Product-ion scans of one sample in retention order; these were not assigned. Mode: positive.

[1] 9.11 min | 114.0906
moderate (5-30%):
96.8962
intense (above 30% of base peak):
114.0920

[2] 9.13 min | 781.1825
moderate (5-30%):
159.1411 / 233.1593 / 240.2297 / 299.0591 / 343.0160 / 395.2522 / 431.0859 / 468.3085 / 561.9885 / 640.4510 / 657.9831 / 777.5560 / 779.4546
intense (above 30% of base peak):
781.1824

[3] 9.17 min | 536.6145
moderate (5-30%):
201.8614 / 246.8079 / 274.8040 / 281.2989 / 282.2791 / 283.2797 / 284.2909 / 284.3265 / 318.7863 / 453.7815 / 471.7961 / 489.8042 / 507.8232
intense (above 30% of base peak):
536.6118

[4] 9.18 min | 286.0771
moderate (5-30%):
216.1622 / 217.8864 / 225.8840 / 228.1586 / 230.1127 / 238.8875 / 243.8996 / 245.8861 / 251.9054
intense (above 30% of base peak):
80.9448 / 215.1122 / 228.1199 / 242.2831

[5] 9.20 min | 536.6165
faint (below 5%):
226.8949 / 246.8118 / 281.2929 / 283.2783 / 363.7832 / 408.7895 / 454.7802 / 512.8254
moderate (5-30%):
273.7917 / 282.2778 / 318.7854 / 471.7911 / 489.8097
intense (above 30% of base peak):
536.6134

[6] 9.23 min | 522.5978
moderate (5-30%):
228.1125 / 231.9236 / 297.0779 / 328.3312 / 330.8452 / 348.0181 / 355.2852 / 403.1899 / 458.0436 / 483.3331 / 483.9769 / 497.7310 / 502.3714
intense (above 30% of base peak):
522.5947

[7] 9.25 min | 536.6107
faint (below 5%):
215.1242
moderate (5-30%):
274.7991 / 282.2782 / 317.1688 / 318.8056 / 363.7869 / 379.7911 / 453.7780 / 453.8296 / 471.7886 / 487.8119 / 489.8136 / 507.8091
intense (above 30% of base peak):
536.6112

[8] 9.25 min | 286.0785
moderate (5-30%):
170.0573 / 215.8836 / 220.8647 / 229.1100 / 235.8886 / 260.1112 / 261.8813 / 261.9041 / 262.9757 / 265.0204 / 280.9063
intense (above 30% of base peak):
82.9479 / 217.8807 / 228.1198

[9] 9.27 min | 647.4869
moderate (5-30%):
111.1232 / 115.0739 / 117.0877 / 118.0913 / 145.1185 / 158.1310 / 234.1818 / 251.1823 / 291.2242 / 416.3339 / 644.5776
intense (above 30% of base peak):
115.1107 / 173.1553 / 175.1318

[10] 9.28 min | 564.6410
moderate (5-30%):
117.0950 / 194.1025 / 226.0711 / 228.1205 / 281.3007 / 282.2807 / 298.3459 / 327.3341 / 361.1738 / 547.4794 / 562.3550
intense (above 30% of base peak):
310.3096 / 562.6212 / 564.6426

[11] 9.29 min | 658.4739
moderate (5-30%):
101.0954 / 117.0919 / 133.0824 / 232.1935 / 243.1766 / 291.2249 / 347.2779 / 371.2378 / 387.2618 / 543.3826 / 601.4269
intense (above 30% of base peak):
81.0311 / 115.1100 / 173.1530

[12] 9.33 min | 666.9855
intense (above 30% of base peak):
101.1138 / 115.1107 / 173.1165 / 173.1535 / 228.1304 / 312.2938 / 371.2388 / 486.1329 / 652.5600 / 656.2275 / 664.0157 / 664.6203 / 665.4297 / 666.9813

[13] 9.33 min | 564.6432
moderate (5-30%):
228.0824 / 228.1243 / 237.9799 / 264.2701 / 282.2753 / 298.3427 / 299.3010 / 310.3830 / 327.3063 / 327.3334 / 520.1447
intense (above 30% of base peak):
310.3109 / 562.6324 / 564.6395

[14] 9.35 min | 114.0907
faint (below 5%):
114.2423
moderate (5-30%):
114.2263
intense (above 30% of base peak):
114.0903

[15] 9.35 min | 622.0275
moderate (5-30%):
217.0903 / 227.9321 / 227.9785 / 228.1268 / 269.9302 / 365.0100 / 411.9712 / 445.1092 / 477.9989 / 618.5469 / 619.3578 / 619.4463 / 619.5178
intense (above 30% of base peak):
622.0292

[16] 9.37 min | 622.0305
moderate (5-30%):
211.9024 / 220.8653 / 233.0619 / 287.1994 / 340.9247 / 354.7490 / 363.0370 / 383.8593 / 419.3088 / 540.0037 / 550.6362 / 572.0158
intense (above 30% of base peak):
228.1178 / 622.0354

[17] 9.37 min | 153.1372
moderate (5-30%):
109.0732 / 124.0845
intense (above 30% of base peak):
153.1380

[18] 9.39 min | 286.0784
moderate (5-30%):
119.0080 / 202.8471 / 203.8754 / 215.8841 / 228.0347 / 229.1308 / 244.8917 / 258.8861 / 263.8873 / 279.8893 / 281.9092 / 284.3048 / 286.0746
intense (above 30% of base peak):
228.1215

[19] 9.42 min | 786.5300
moderate (5-30%):
285.0858 / 495.2642 / 496.2492 / 551.3278 / 607.4047 / 608.3787 / 663.4480 / 663.4954 / 664.4541 / 750.4996 / 784.6496
intense (above 30% of base peak):
123.0899 / 124.0869 / 125.0817

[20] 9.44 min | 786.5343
moderate (5-30%):
116.0748 / 123.0920 / 126.0701 / 241.1938 / 311.2038 / 608.3945 / 630.3614 / 664.4677 / 665.4572 / 783.5348 / 784.2773
intense (above 30% of base peak):
124.0856 / 125.0813 / 663.4670

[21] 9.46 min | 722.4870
moderate (5-30%):
228.1211 / 496.2594 / 552.3350 / 665.4470 / 686.4346 / 718.5765
intense (above 30% of base peak):
383.1473 / 439.2043 / 495.2653 / 551.3256 / 607.3842 / 663.4560 / 664.4501 / 685.4401

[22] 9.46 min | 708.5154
moderate (5-30%):
82.9647 / 97.0670 / 299.0631 / 311.2979 / 329.0778 / 513.3047 / 551.3460 / 669.4621
intense (above 30% of base peak):
439.2065 / 495.2616 / 607.3963 / 608.3997 / 663.4650 / 708.5084

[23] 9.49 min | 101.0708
faint (below 5%):
101.1568
moderate (5-30%):
100.1137 / 101.1077
intense (above 30% of base peak):
101.0718 / 101.5087

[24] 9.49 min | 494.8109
intense (above 30% of base peak):
140.0628 / 201.8160 / 205.0924 / 233.8180 / 289.8372 / 343.7615 / 363.7809 / 367.2464 / 424.8222 / 426.8046 / 445.3880 / 454.8654 / 459.2154 / 489.8021

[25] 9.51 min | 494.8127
moderate (5-30%):
156.9857 / 228.1163 / 255.0392 / 271.8069 / 363.7904 / 382.1350
intense (above 30% of base peak):
115.9618 / 252.9072 / 309.8224 / 313.1480 / 318.7890 / 336.7993 / 417.2039 / 489.7943

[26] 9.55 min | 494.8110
moderate (5-30%):
99.1183 / 228.1256 / 231.7804 / 380.7848 / 438.2302
intense (above 30% of base peak):
101.0939 / 199.7936 / 274.8039 / 290.7822 / 318.7893 / 322.0104 / 471.7993 / 489.8059 / 492.5638

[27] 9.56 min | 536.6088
moderate (5-30%):
172.8568 / 228.1154 / 262.8555 / 274.8077 / 282.2811 / 318.7968 / 363.7967 / 408.7811 / 409.7949 / 453.7815 / 471.8118 / 489.8093 / 512.8217
intense (above 30% of base peak):
536.6147

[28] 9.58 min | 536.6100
moderate (5-30%):
269.3011 / 274.8026 / 282.2814 / 318.7897 / 319.7998 / 363.7845 / 379.7884 / 381.7931 / 408.7914 / 409.7883 / 426.7916 / 489.8092 / 490.8098
intense (above 30% of base peak):
536.6115

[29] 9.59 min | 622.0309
moderate (5-30%):
210.9168 / 267.9410 / 313.0885 / 331.9348 / 395.9571 / 456.9899 / 579.9424 / 619.4456
intense (above 30% of base peak):
228.1191 / 287.9456 / 290.9093 / 398.8269 / 439.9923 / 561.1671

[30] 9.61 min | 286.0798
moderate (5-30%):
82.9443 / 107.9651 / 150.9814 / 151.0981 / 215.8895 / 226.2088 / 229.1285 / 233.8989 / 243.8570 / 263.8989
intense (above 30% of base peak):
214.0869 / 228.1211 / 245.8838 / 261.8930

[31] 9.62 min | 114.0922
moderate (5-30%):
113.0685
intense (above 30% of base peak):
114.0896

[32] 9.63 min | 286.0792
faint (below 5%):
221.7545
moderate (5-30%):
80.9522 / 202.8661 / 216.8940 / 224.9704 / 229.1206 / 230.8727 / 233.9096 / 245.8801 / 246.8896 / 262.9039 / 284.1243 / 284.1781
intense (above 30% of base peak):
228.1205

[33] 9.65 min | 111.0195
moderate (5-30%):
88.1208 / 99.0747 / 106.0081
intense (above 30% of base peak):
88.0061 / 100.0102 / 111.0183

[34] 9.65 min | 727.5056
faint (below 5%):
115.1090 / 117.0902 / 117.9601 / 173.1439 / 224.1718 / 231.1908 / 301.2336 / 377.2244 / 398.2647 / 677.4312 / 720.1141 / 725.0284 / 725.5314
intense (above 30% of base peak):
727.5064

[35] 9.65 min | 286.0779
moderate (5-30%):
192.8789 / 208.2142 / 226.0234 / 228.1686 / 239.8780 / 245.8775 / 257.9022 / 261.8527 / 261.8910 / 261.9539 / 279.9008 / 284.1300
intense (above 30% of base peak):
228.1186 / 229.1186

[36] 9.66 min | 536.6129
faint (below 5%):
363.7822
moderate (5-30%):
130.0612 / 282.2798 / 284.3316 / 318.7909 / 319.8048 / 336.7978 / 337.7986 / 408.7846 / 426.7990 / 451.7923 / 471.7977 / 489.8092
intense (above 30% of base peak):
536.6133

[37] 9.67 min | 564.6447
moderate (5-30%):
76.0767 / 98.0674 / 228.0778 / 291.1490 / 299.3492 / 311.3159 / 327.3323 / 330.8362 / 380.2051 / 448.9749 / 562.5931 / 562.6315
intense (above 30% of base peak):
228.1176 / 564.6395

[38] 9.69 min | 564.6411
moderate (5-30%):
196.9857 / 265.1141 / 282.2724 / 282.2923 / 298.3429 / 310.3125 / 312.3732 / 327.3214 / 330.8559 / 331.3192 / 561.4886 / 562.6192
intense (above 30% of base peak):
228.1213 / 564.6477

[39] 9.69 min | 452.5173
faint (below 5%):
200.8546
moderate (5-30%):
153.0607 / 159.0760 / 167.1620 / 260.9156 / 267.1167 / 288.8882 / 337.2635 / 398.3094 / 416.0189 / 419.0879 / 430.1512
intense (above 30% of base peak):
228.1231 / 452.5190

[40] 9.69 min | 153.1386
moderate (5-30%):
133.9267 / 134.0731 / 135.0793 / 135.9239
intense (above 30% of base peak):
153.1416

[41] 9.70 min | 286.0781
moderate (5-30%):
115.9635 / 158.9637 / 202.8578 / 210.8995 / 218.0859 / 220.8641 / 226.1056 / 229.1197 / 244.8875 / 246.8811 / 251.8943 / 261.8900 / 286.0808
intense (above 30% of base peak):
228.1217

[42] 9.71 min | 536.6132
moderate (5-30%):
246.8055 / 282.2772 / 283.2824 / 297.0805 / 299.3044 / 339.1560 / 381.7937 / 408.7947 / 409.7889 / 426.7954 / 489.8008 / 490.8125 / 512.8184
intense (above 30% of base peak):
536.6121

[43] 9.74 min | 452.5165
faint (below 5%):
228.1200 / 371.9539 / 372.2163
moderate (5-30%):
200.0200 / 224.9807 / 253.1684 / 256.8137 / 277.1379 / 288.8570 / 326.0411 / 371.0638 / 381.7891 / 382.9977
intense (above 30% of base peak):
452.5190

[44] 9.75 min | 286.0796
moderate (5-30%):
80.9475 / 167.0770 / 186.0653 / 203.8689 / 222.8838 / 238.8794
intense (above 30% of base peak):
117.9622 / 215.9074 / 228.1210 / 229.0938 / 229.1165 / 243.8824 / 249.9841 / 281.9108

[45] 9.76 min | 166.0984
faint (below 5%):
83.0593
intense (above 30% of base peak):
166.0969

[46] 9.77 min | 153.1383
intense (above 30% of base peak):
111.0535

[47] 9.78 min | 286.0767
moderate (5-30%):
80.9461 / 182.1557 / 212.8813 / 217.8847 / 229.1274 / 230.8586 / 233.8941 / 235.8440 / 261.8920 / 263.8791 / 263.9328 / 280.0057
intense (above 30% of base peak):
228.1207

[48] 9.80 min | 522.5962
faint (below 5%):
256.8185 / 299.3446 / 378.9750 / 421.8030 / 503.3938
moderate (5-30%):
176.0388 / 270.3108 / 329.1568 / 354.9793 / 358.9985 / 372.1980 / 432.6934 / 457.1669
intense (above 30% of base peak):
522.5921

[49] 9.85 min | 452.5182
faint (below 5%):
226.1292 / 256.2901 / 261.9843 / 284.3281 / 414.2837 / 449.3771
moderate (5-30%):
174.0729 / 185.9182 / 198.8633 / 228.1233 / 256.1185 / 296.0435 / 413.2300
intense (above 30% of base peak):
452.5208

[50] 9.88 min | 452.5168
faint (below 5%):
223.8803 / 451.0055
moderate (5-30%):
80.9457 / 91.0236 / 184.8961 / 198.8633 / 206.8915 / 243.8463 / 248.8603 / 256.8297 / 313.1577 / 336.0393 / 409.9948
intense (above 30% of base peak):
452.5169

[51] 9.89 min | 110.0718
faint (below 5%):
90.5563
intense (above 30% of base peak):
110.0687

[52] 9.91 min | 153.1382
faint (below 5%):
110.0714
intense (above 30% of base peak):
153.1395

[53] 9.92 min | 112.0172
intense (above 30% of base peak):
90.5057 / 99.5137 / 108.5174

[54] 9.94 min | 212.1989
faint (below 5%):
158.9677 / 166.0945 / 172.9850
moderate (5-30%):
96.0997 / 97.1121 / 140.0811 / 153.1662 / 170.1855 / 171.1956 / 195.0775 / 195.1304
intense (above 30% of base peak):
212.2012

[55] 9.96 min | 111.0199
faint (below 5%):
79.9950 / 87.0020 / 90.0063 / 96.0111 / 96.9298
moderate (5-30%):
78.9970 / 88.0042 / 89.0010 / 97.0093 / 99.0106 / 101.0098 / 109.0155
intense (above 30% of base peak):
100.0124 / 111.0198

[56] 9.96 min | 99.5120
moderate (5-30%):
74.9359 / 83.9377 / 87.0057
intense (above 30% of base peak):
83.9956 / 88.0039 / 89.0012 / 97.0068 / 98.0051

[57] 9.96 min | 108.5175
intense (above 30% of base peak):
84.9940 / 87.0026 / 91.8639 / 98.0122

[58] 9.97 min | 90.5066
moderate (5-30%):
83.9945
intense (above 30% of base peak):
79.0017 / 87.0045 / 88.0056 / 88.0225 / 88.9998

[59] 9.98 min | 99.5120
moderate (5-30%):
74.9383 / 77.9946 / 79.0151 / 85.9438 / 88.0237 / 89.0039 / 93.0002 / 95.0137 / 96.9537
intense (above 30% of base peak):
78.9981 / 79.9961 / 87.0021 / 88.0037 / 97.0081

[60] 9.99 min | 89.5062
faint (below 5%):
81.9358
moderate (5-30%):
88.0022
intense (above 30% of base peak):
77.9995 / 87.0033

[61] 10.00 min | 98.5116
moderate (5-30%):
78.9963 / 82.9958 / 83.9963 / 86.0061 / 89.9390 / 89.9688 / 90.0032 / 96.0096 / 97.0102
intense (above 30% of base peak):
77.9989 / 87.0032

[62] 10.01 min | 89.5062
faint (below 5%):
78.0463
moderate (5-30%):
77.9984 / 78.0283 / 78.9972 / 88.0036
intense (above 30% of base peak):
87.0029

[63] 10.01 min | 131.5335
moderate (5-30%):
97.9425 / 107.9537 / 108.9121 / 110.0093 / 113.9389 / 119.1404 / 120.0204 / 122.1155 / 128.9650
intense (above 30% of base peak):
77.9999 / 90.9038 / 113.9666

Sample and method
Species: Homo sapiens
MS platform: maXis
Preparation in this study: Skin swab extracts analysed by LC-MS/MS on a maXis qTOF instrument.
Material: skin swab extract
Study: skin swabs
Accession: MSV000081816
